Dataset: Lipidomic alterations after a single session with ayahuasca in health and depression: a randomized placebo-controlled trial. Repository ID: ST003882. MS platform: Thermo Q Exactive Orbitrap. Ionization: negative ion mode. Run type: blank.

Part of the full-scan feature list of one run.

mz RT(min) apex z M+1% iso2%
514.3037 5.49 1.6e5 - - -
224.0232 5.49 1.2e5 - - -
155.1078 5.49 1.2e5 - - -
471.2636 5.49 1.0e5 - - -
167.0712 5.49 9.5e4 - - -
126.9872 5.49 9.5e4 - - -
111.0201 5.49 9.2e4 - - -
347.1709 5.49 8.9e4 - - -
448.9966 5.49 8.8e4 - - -
222.9766 5.50 1.2e5 - - -
204.0264 5.50 1.1e5 - - -
387.2027 5.50 8.9e4 - - -
332.8842 5.50 7.9e4 - - -
437.2758 5.51 1.8e5 - - -
274.9621 5.51 9.6e4 - - -
407.2828 5.51 8.9e4 - - -
216.9187 5.52 1.7e5 - - -
401.2180 5.52 1.3e5 - - -
445.2424 5.52 1.0e5 - - -
136.8630 5.54 9.4e4 - - -
267.2330 5.55 1.9e5 - - -
327.2542 5.55 8.3e4 - - -
352.9486 5.55 7.7e4 - - -
280.2363 5.56 1.2e5 - - -
842.5913 5.56 6.9e4 - - -
331.1762 5.57 8.3e4 - - -
188.8976 5.58 2.4e5 - - -
140.9726 5.58 1.7e5 - - -
234.9288 5.58 8.0e4 - - -
217.0148 5.59 3.3e5 - - -
141.0226 5.59 2.8e5 - - -
412.8739 5.59 8.9e4 - - -
215.1653 5.59 7.1e4 - - -
171.0663 5.61 9.2e4 - - -
391.3158 5.61 9.0e4 - - -
229.0446 5.61 7.8e4 - - -
125.8999 5.62 8.9e4 - - -
396.1464 5.63 8.8e4 - - -
141.0111 5.64 2.8e5 - - -
146.9597 5.64 1.6e5 - - -
364.9281 5.64 1.2e5 - - -
183.0046 5.64 8.8e4 - - -
161.0455 5.64 8.3e4 - - -
508.8128 5.64 7.9e4 - - -
197.0204 5.64 7.4e4 - - -
141.0616 5.66 1.3e5 - - -
141.0244 5.66 1.1e5 - - -
415.2332 5.66 1.0e5 - - -
229.1079 5.67 8.2e4 - - -
465.2798 5.68 1.1e5 - - -
406.9359 5.68 8.3e4 - - -
211.9313 5.68 7.0e4 - - -
128.0046 5.68 6.9e4 - - -
257.2396 5.69 1.1e5 - - -
413.2209 5.69 1.1e5 - - -
255.9605 5.69 8.4e4 - - -
194.9399 5.69 8.1e4 - - -
146.9611 5.71 1.4e5 - - -
159.9756 5.71 8.6e4 - - -
286.9510 5.71 7.1e4 - - -
146.9600 5.72 1.6e5 - - -
476.9848 5.72 1.4e5 - - -
230.0280 5.72 8.9e4 - - -
213.0157 5.72 8.7e4 - - -
255.1239 5.72 8.5e4 - - -
451.8753 5.72 7.9e4 - - -
221.0665 5.73 1.5e5 - - -
614.9841 5.73 1.3e5 - - -
568.9476 5.73 6.8e4 - - -
130.9922 5.74 1.8e5 - - -
415.3064 5.74 1.1e5 - - -
219.9991 5.74 1.1e5 - - -
183.0047 5.74 9.8e4 - - -
379.2521 5.75 3.7e5 - - -
457.9983 5.75 1.2e5 - - -
136.8630 5.75 1.0e5 - - -
285.2073 5.75 8.3e4 - - -
347.8781 5.75 8.1e4 - - -
227.0924 5.75 7.8e4 - - -
543.2297 5.75 7.4e4 - - -
365.2670 5.76 3.0e5 - - -
366.8858 5.76 2.4e5 - - -
285.2709 5.76 1.6e5 - - -
387.2027 5.76 8.6e4 - - -
298.1565 5.76 7.3e4 - - -
217.0173 5.78 1.4e5 - - -
146.9737 5.78 7.4e4 - - -
193.0869 5.78 7.2e4 - - -
469.8854 5.79 1.5e5 - - -
141.0244 5.79 1.2e5 - - -
357.1919 5.79 8.3e4 - - -
380.2545 5.79 7.8e4 - - -
111.0200 5.79 7.8e4 - - -
169.0169 5.79 7.3e4 - - -
189.9795 5.79 7.3e4 - - -
122.0329 5.80 1.3e5 - - -
127.0765 5.80 9.6e4 - - -
361.1870 5.80 7.9e4 - - -
147.9701 5.80 7.0e4 - - -
246.9941 5.81 8.2e4 - - -
469.3114 5.81 8.1e4 - - -
569.2220 5.81 7.5e4 - - -
492.9617 5.81 7.5e4 - - -
163.0400 5.84 1.1e5 - - -
116.0798 5.84 8.0e4 - - -
176.9810 5.85 1.0e5 - - -
345.1555 5.86 1.2e5 - - -
139.0764 5.86 8.1e4 - - -
371.1706 5.86 8.0e4 - - -
253.1445 5.86 7.9e4 - - -
572.8035 5.86 7.0e4 - - -
275.0264 5.87 9.6e4 - - -
329.9588 5.87 8.0e4 - - -
231.9431 5.87 7.6e4 - - -
149.0094 5.87 7.2e4 - - -
146.9191 5.87 7.0e4 - - -
305.1606 5.87 6.9e4 - - -
146.9597 5.89 1.5e5 - - -
431.2287 5.89 1.1e5 - - -
356.9770 5.89 1.0e5 - - -
274.9622 5.89 9.7e4 - - -
234.9287 5.89 8.0e4 - - -
218.9632 5.90 1.2e5 - - -
412.9503 5.90 8.8e4 - - -
332.8838 5.90 7.5e4 - - -
522.2385 5.90 7.1e4 - - -
217.0856 5.91 1.4e5 - - -
141.0619 5.91 1.3e5 - - -
424.8563 5.91 9.2e4 - - -
415.2335 5.91 7.9e4 - - -
188.0105 5.91 7.8e4 - - -
153.0920 5.91 7.6e4 - - -
327.2540 5.91 7.5e4 - - -
206.9805 5.91 7.1e4 - - -
406.9361 5.92 9.1e4 - - -
625.2375 5.92 7.5e4 - - -
146.9599 5.93 1.7e5 - - -
140.9721 5.93 1.4e5 - - -
216.9888 5.93 1.3e5 - - -
257.2395 5.93 1.2e5 - - -
189.0074 5.93 8.3e4 - - -
490.8728 5.93 7.2e4 - - -
415.1972 5.93 7.2e4 - - -
216.9944 5.95 3.1e5 - - -
125.9000 5.95 1.5e5 - - -
465.2797 5.95 1.1e5 - - -
142.0121 5.95 8.2e4 - - -
396.1458 5.95 8.2e4 - - -
217.0895 5.97 1.5e5 - - -
300.2626 5.97 9.5e4 - - -
147.0136 5.97 8.5e4 - - -
113.0608 5.98 9.7e4 - - -
230.9345 5.98 8.4e4 - - -
415.3065 5.99 2.9e5 - - -
141.0114 5.99 2.4e5 - - -
441.0179 5.99 2.0e5 - - -
125.0432 5.99 8.0e4 - - -
479.3232 5.99 7.2e4 - - -
137.0608 5.99 6.9e4 - - -
157.0058 6.01 1.0e5 - - -
357.1920 6.01 9.9e4 - - -
303.1450 6.01 7.5e4 - - -
231.0872 6.02 8.7e4 - - -
188.9718 6.03 9.1e4 - - -
257.1031 6.03 8.7e4 - - -
358.9514 6.03 7.0e4 - - -
275.0262 6.04 9.0e4 - - -
149.0607 6.04 7.5e4 - - -
168.0302 6.06 9.4e4 - - -
169.9360 6.06 6.9e4 - - -
418.9133 6.07 8.9e4 - - -
290.9059 6.07 8.6e4 - - -
298.2469 6.07 7.0e4 - - -
543.2295 6.08 9.1e4 - - -
471.2628 6.08 8.4e4 - - -
403.1972 6.09 8.6e4 - - -
243.9530 6.09 8.5e4 - - -
225.1134 6.09 7.8e4 - - -
157.9941 6.09 7.1e4 - - -
216.9841 6.09 6.9e4 - - -
141.0111 6.10 2.5e5 - - -
301.0105 6.10 1.3e5 - - -
259.1189 6.10 8.6e4 - - -
333.1555 6.12 8.9e4 - - -
367.8861 6.12 7.4e4 - - -
217.0139 6.13 3.0e5 - - -
251.1481 6.13 9.2e4 - - -
211.9312 6.14 8.4e4 - - -
341.1965 6.14 7.6e4 - - -
568.9478 6.14 7.3e4 - - -
412.9504 6.14 7.2e4 - - -
316.9252 6.15 7.5e4 - - -
331.1763 6.15 7.3e4 - - -
410.1626 6.15 7.1e4 - - -
175.0975 6.16 9.6e4 - - -
188.9718 6.16 9.4e4 - - -
189.9796 6.16 7.2e4 - - -
375.2028 6.16 7.1e4 - - -
217.0171 6.18 1.4e5 - - -
393.9048 6.18 1.3e5 - - -
391.3156 6.18 1.1e5 - - -
569.2219 6.18 7.2e4 - - -
136.8629 6.18 7.1e4 - - -
216.9888 6.19 1.5e5 - - -
619.3004 6.19 8.9e4 - - -
336.9518 6.19 7.0e4 - - -
396.1459 6.19 6.9e4 - - -
147.0134 6.20 7.3e4 - - -
403.1971 6.20 7.0e4 - - -
141.0222 6.21 2.4e5 - - -
413.2205 6.21 8.0e4 - - -
141.0622 6.22 1.2e5 - - -
357.1918 6.24 1.0e5 - - -
371.1705 6.24 8.5e4 - - -
159.9756 6.24 7.9e4 - - -
129.0193 6.24 7.7e4 - - -
344.9989 6.25 1.1e5 - - -
517.0034 6.25 8.4e4 - - -
229.0445 6.25 7.9e4 - - -
469.3116 6.25 7.5e4 - - -
197.1183 6.25 6.9e4 - - -
146.9599 6.26 1.6e5 - - -
194.9280 6.26 1.1e5 - - -
372.8657 6.26 1.1e5 - - -
219.9992 6.26 1.0e5 - - -
116.0798 6.26 8.9e4 - - -
301.0778 6.26 8.4e4 - - -
286.9508 6.26 8.3e4 - - -
213.1135 6.27 8.5e4 - - -
142.0121 6.27 7.9e4 - - -
123.0564 6.27 7.7e4 - - -
157.9941 6.29 9.1e4 - - -
189.0074 6.29 8.1e4 - - -
186.1581 6.29 7.5e4 - - -
149.0094 6.29 7.1e4 - - -
318.0366 6.30 1.1e5 - - -
178.0954 6.30 9.3e4 - - -
298.1565 6.30 7.4e4 - - -
139.0765 6.30 7.1e4 - - -
241.1808 6.31 9.7e4 - - -
167.0713 6.31 8.2e4 - - -
141.0226 6.32 2.7e5 - - -
122.0329 6.32 1.1e5 - - -
299.1863 6.32 7.0e4 - - -
396.1466 6.32 6.9e4 - - -
336.9519 6.33 9.8e4 - - -
387.2024 6.33 9.4e4 - - -
522.2388 6.33 9.3e4 - - -
412.8737 6.33 7.9e4 - - -
513.3032 6.33 7.4e4 - - -
547.3114 6.35 1.1e5 - - -
211.9313 6.35 8.1e4 - - -
217.0854 6.36 9.3e4 - - -
257.2396 6.36 8.3e4 - - -
218.9633 6.36 7.5e4 - - -
131.0615 6.36 7.2e4 - - -
225.1495 6.36 6.9e4 - - -
139.0231 6.37 8.9e4 - - -
625.2374 6.37 8.2e4 - - -
305.1605 6.37 6.9e4 - - -
142.9098 6.38 1.1e5 - - -
300.0807 6.38 1.0e5 - - -
149.0607 6.38 7.6e4 - - -
433.9553 6.40 1.2e5 - - -
141.0114 6.41 2.6e5 - - -
141.0245 6.41 1.0e5 - - -
347.8782 6.41 8.1e4 - - -
153.0921 6.41 7.7e4 - - -
591.2798 6.41 7.7e4 - - -
131.0713 6.42 1.2e5 - - -
430.8354 6.42 1.2e5 - - -
229.1443 6.42 9.7e4 - - -
492.2467 6.42 9.2e4 - - -
259.1555 6.42 7.2e4 - - -
348.8757 6.43 1.7e5 - - -
231.0873 6.43 9.0e4 - - -
245.1031 6.44 9.5e4 - - -
345.1555 6.44 8.0e4 - - -
116.0798 6.44 7.4e4 - - -
550.8399 6.44 7.3e4 - - -
140.9733 6.45 1.1e5 - - -
161.0455 6.45 7.5e4 - - -
418.9131 6.47 8.3e4 - - -
194.9400 6.47 6.9e4 - - -
141.0611 6.48 1.3e5 - - -
413.2208 6.48 7.3e4 - - -
197.9631 6.49 2.1e5 - - -
369.3011 6.49 9.5e4 - - -
136.8630 6.49 9.0e4 - - -
139.0765 6.49 7.2e4 - - -
259.1188 6.49 7.0e4 - - -
111.0200 6.49 6.9e4 - - -
188.0353 6.50 1.4e5 - - -
183.0330 6.50 7.6e4 - - -
479.3229 6.50 7.0e4 - - -
141.0111 6.51 2.6e5 - - -
568.9476 6.51 8.6e4 - - -
285.2073 6.51 8.0e4 - - -
346.8786 6.53 3.3e5 - - -
532.9815 6.53 1.3e5 - - -
407.2651 6.53 1.0e5 - - -
445.2433 6.53 9.0e4 - - -
187.1339 6.53 9.0e4 - - -
217.1080 6.53 8.2e4 - - -
389.1820 6.53 7.9e4 - - -
217.0890 6.54 1.6e5 - - -
146.9602 6.54 1.6e5 - - -
140.9129 6.54 1.3e5 - - -
423.3843 6.54 1.1e5 - - -
276.9314 6.54 9.9e4 - - -
147.0132 6.54 8.0e4 - - -
301.1657 6.54 7.6e4 - - -
139.0071 6.54 7.4e4 - - -
298.1564 6.54 7.1e4 - - -
227.0925 6.54 6.9e4 - - -
336.8939 6.55 1.5e5 - - -
125.9002 6.55 1.2e5 - - -
249.1497 6.55 8.1e4 - - -
451.8754 6.55 7.1e4 - - -
118.0411 6.56 1.1e5 - - -
255.1238 6.56 7.9e4 - - -
127.0764 6.56 7.8e4 - - -
172.1061 6.56 7.0e4 - - -
169.0170 6.58 9.1e4 - - -
223.0280 6.58 7.2e4 - - -
216.9171 6.59 1.4e5 - - -
415.2335 6.59 8.5e4 - - -
331.1763 6.59 7.8e4 - - -
300.2626 6.59 6.9e4 - - -
343.1762 6.59 6.8e4 - - -
140.9718 6.60 1.3e5 - - -
141.0921 6.60 1.3e5 - - -
162.0196 6.60 1.2e5 - - -
352.9488 6.60 1.2e5 - - -
159.9756 6.60 9.7e4 - - -
286.9508 6.60 9.6e4 - - -
189.0074 6.60 7.4e4 - - -
375.1661 6.60 7.0e4 - - -
407.2823 6.60 7.0e4 - - -
315.9273 6.61 3.1e5 - - -
275.0263 6.61 9.0e4 - - -
490.8727 6.61 8.4e4 - - -
157.0355 6.61 7.0e4 - - -
334.8967 6.62 2.5e5 - - -
614.9844 6.62 1.2e5 - - -
465.2798 6.64 1.4e5 - - -
259.1553 6.64 8.4e4 - - -
412.9505 6.64 8.4e4 - - -
327.1807 6.64 8.4e4 - - -
156.9514 6.64 7.9e4 - - -
343.0369 6.64 7.7e4 - - -
225.1133 6.65 9.5e4 - - -
167.9280 6.65 7.3e4 - - -
290.9058 6.66 9.0e4 - - -
219.9991 6.66 8.8e4 - - -
283.1916 6.66 7.7e4 - - -
188.0105 6.66 6.9e4 - - -
217.0171 6.67 1.5e5 - - -
424.8563 6.67 1.0e5 - - -
224.0233 6.67 9.5e4 - - -
465.3517 6.67 8.2e4 - - -
285.2072 6.67 7.4e4 - - -
361.1867 6.67 7.3e4 - - -
169.1233 6.67 7.0e4 - - -
223.7978 6.67 6.9e4 - - -
591.2793 6.68 6.9e4 - - -
141.0113 6.70 2.5e5 - - -
157.0356 6.70 7.9e4 - - -
597.2563 6.70 7.0e4 - - -
216.9885 6.71 1.2e5 - - -
418.9131 6.71 9.4e4 - - -
300.2625 6.72 7.4e4 - - -
396.1459 6.73 7.2e4 - - -
217.0127 6.76 2.8e5 - - -
365.8887 6.76 1.3e5 - - -
442.8665 6.76 1.3e5 - - -
428.9150 6.76 8.0e4 - - -
206.9804 6.76 7.5e4 - - -
118.0411 6.78 9.9e4 - - -
431.2284 6.78 8.8e4 - - -
116.0798 6.78 8.4e4 - - -
167.0713 6.78 8.0e4 - - -
568.9482 6.78 7.8e4 - - -
175.0975 6.78 7.8e4 - - -
843.5948 6.78 7.2e4 - - -
123.0564 6.78 7.1e4 - - -
217.0899 6.79 1.1e5 - - -
216.9200 6.79 1.1e5 - - -
178.0955 6.79 1.0e5 - - -
465.3351 6.79 9.5e4 - - -
176.9809 6.80 9.1e4 - - -
224.0232 6.80 8.3e4 - - -
376.9437 6.80 7.8e4 - - -
318.0368 6.82 8.6e4 - - -
279.0391 6.82 7.9e4 - - -
231.9433 6.82 6.9e4 - - -
202.0292 6.83 2.6e5 - - -
387.2025 6.83 1.1e5 - - -
125.9001 6.83 1.1e5 - - -
508.8126 6.83 7.3e4 - - -
